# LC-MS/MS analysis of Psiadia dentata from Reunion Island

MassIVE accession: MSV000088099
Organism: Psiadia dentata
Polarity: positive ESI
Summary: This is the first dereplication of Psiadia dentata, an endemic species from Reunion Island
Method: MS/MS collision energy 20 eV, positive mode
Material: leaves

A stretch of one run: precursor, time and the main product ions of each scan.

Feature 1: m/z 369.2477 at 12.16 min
strong (>30%): 83.049 201.164 217.159 269.190
medium (5-30%): 55.054 95.085 149.133 173.097 175.149 187.149 191.106 203.180 233.153 351.269

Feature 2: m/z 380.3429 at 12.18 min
strong (>30%): 89.060 133.086 195.123 363.311
medium (5-30%): 45.034 57.070 71.086 85.101 107.070 151.097 177.113 257.248 319.284 364.314

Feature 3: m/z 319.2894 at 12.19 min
strong (>30%): 45.034 57.070 71.086 89.060 151.097
medium (5-30%): 85.101 107.071 133.086 145.101 147.116 201.164 203.180 215.180 271.242

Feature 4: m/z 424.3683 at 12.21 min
strong (>30%): 177.128 233.154 239.148 345.096 407.336
medium (5-30%): 89.060 133.086 135.116 149.133 177.112 179.143 201.163 205.159 408.341

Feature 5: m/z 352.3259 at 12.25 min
strong (>30%): 335.294
medium (5-30%): 67.054 81.070 83.086 95.086 97.101 109.101 123.117 137.133 141.128 223.169 307.300 317.283 336.297

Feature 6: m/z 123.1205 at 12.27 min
strong (>30%): 81.070
medium (5-30%): 53.039 55.054 57.070 62.929 64.927 67.055 79.054 82.073 93.070 94.077 95.085 98.949 105.069

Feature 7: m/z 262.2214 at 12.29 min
strong (>30%): 105.070 161.133 203.180
medium (5-30%): 81.070 95.085 119.086 123.117 133.102 137.097 147.117 159.117 162.136 204.183 259.206

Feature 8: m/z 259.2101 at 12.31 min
strong (>30%): 95.086 105.070 123.117 137.096 161.133 203.180
medium (5-30%): 81.070 93.070 109.101 119.086 145.101 147.117 175.149 201.164

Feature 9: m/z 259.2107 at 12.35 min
strong (>30%): 81.070 93.070 95.086 105.070 119.086 123.117 137.096 145.101 147.117 159.117 161.133 175.148 201.164 203.179

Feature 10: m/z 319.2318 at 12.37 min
strong (>30%): 67.054 201.127 201.163 233.153
medium (5-30%): 57.070 59.049 135.117 173.133 191.107 203.179 216.150 217.159 219.139 234.161

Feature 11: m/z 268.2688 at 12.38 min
strong (>30%): 69.070 95.085 109.101 121.101 133.101 145.101 147.117 159.117 161.132 173.133 187.148 189.164 201.164 202.171

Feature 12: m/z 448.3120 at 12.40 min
strong (>30%): 229.193 269.235 287.238
medium (5-30%): 133.102 147.117 171.139 175.152 199.150 201.166 202.171 217.109 273.148 313.172 446.302

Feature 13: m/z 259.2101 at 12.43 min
strong (>30%): 69.070 71.049 119.086 161.133 175.148 201.164
medium (5-30%): 95.086 111.081 123.117 133.102 135.081 145.102 159.117 176.154

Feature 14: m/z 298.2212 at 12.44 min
strong (>30%): 135.117
medium (5-30%): 107.085 121.101 123.117 149.133 191.107 203.106 205.122 217.122 219.138 231.138 242.154 245.153 259.169

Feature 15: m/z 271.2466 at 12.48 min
strong (>30%): 69.070 107.085 109.101 119.085 121.101 123.117 145.100 159.117 173.133 175.148 187.148 202.171 269.225 271.243

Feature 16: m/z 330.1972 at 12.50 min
strong (>30%): 88.022 122.009 209.190
medium (5-30%): 210.193 314.079
weak (<5%): 81.070 90.017 95.086 119.993 124.006

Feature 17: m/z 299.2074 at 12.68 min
strong (>30%): 145.103 147.080 241.160 243.176
medium (5-30%): 105.070 133.101 135.116 147.117 149.098 159.116 197.132 199.149 223.147 281.189

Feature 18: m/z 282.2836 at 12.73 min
strong (>30%): 57.070 69.071 83.086 95.086 97.101 100.075 109.102 111.117 114.091 128.107 135.117 149.133 247.241 265.253

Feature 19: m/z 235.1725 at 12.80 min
strong (>30%): 107.086 109.064 123.081 133.101 147.118 151.111 159.117 163.110 175.112 189.164 215.144 217.158 233.154 235.170

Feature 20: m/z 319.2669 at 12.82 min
strong (>30%): 59.049 175.149 199.147 201.165 202.172 203.147 218.166 235.168 236.172
medium (5-30%): 85.102 159.117 161.093 173.133 175.113

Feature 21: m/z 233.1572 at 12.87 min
strong (>30%): 107.086 119.086 123.080 145.104 175.112 189.163 215.143 217.159 233.154
medium (5-30%): 95.087 109.065 161.098 175.150 177.128

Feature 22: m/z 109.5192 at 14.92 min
strong (>30%): 87.004 97.010 106.015
medium (5-30%): 86.007 88.004 96.010 98.007 107.013
weak (<5%): 55.933 74.997 78.005 94.012 99.947 105.014

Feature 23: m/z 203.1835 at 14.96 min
strong (>30%): 95.086 105.070 109.102 119.086 121.102 133.101 145.101 147.117 159.117 201.164 203.180
medium (5-30%): 107.086 123.117 161.133

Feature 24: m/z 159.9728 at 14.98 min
strong (>30%): 105.070 117.070 119.086 129.071 130.077 131.085 144.094
medium (5-30%): 115.054 131.117 132.089 142.078 145.096 149.985 157.101

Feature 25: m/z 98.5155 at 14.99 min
strong (>30%): 59.061 87.004
medium (5-30%): 53.039 55.055 56.050 57.035 57.044 58.030 60.044 72.936 82.065 90.946 95.013 96.009

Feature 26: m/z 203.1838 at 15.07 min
strong (>30%): 95.085 105.070 109.101 119.085 121.101 133.102 145.101 147.117 159.117 201.164
medium (5-30%): 81.070 107.086 123.117 161.133

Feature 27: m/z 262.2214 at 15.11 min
strong (>30%): 161.133 203.180
medium (5-30%): 95.085 105.070 119.085 121.101 133.102 147.117 159.117 162.137 201.164 204.183 220.205 260.201

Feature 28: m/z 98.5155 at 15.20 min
strong (>30%): 59.061
medium (5-30%): 56.049 57.045 58.065 60.045 87.004 96.009 96.071 97.010
weak (<5%): 53.039 55.054 56.966 72.937 90.949

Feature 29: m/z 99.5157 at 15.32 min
strong (>30%): 56.965 59.061 88.023 97.010
medium (5-30%): 57.045 57.935 59.930 71.952 79.018 92.986 95.019 97.029 97.992 98.007

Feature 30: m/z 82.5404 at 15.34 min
strong (>30%): 56.965 80.050
medium (5-30%): 53.039 57.935 58.998 71.953 74.975 77.008
weak (<5%): 54.042 54.938 59.930 60.958 79.018 81.030
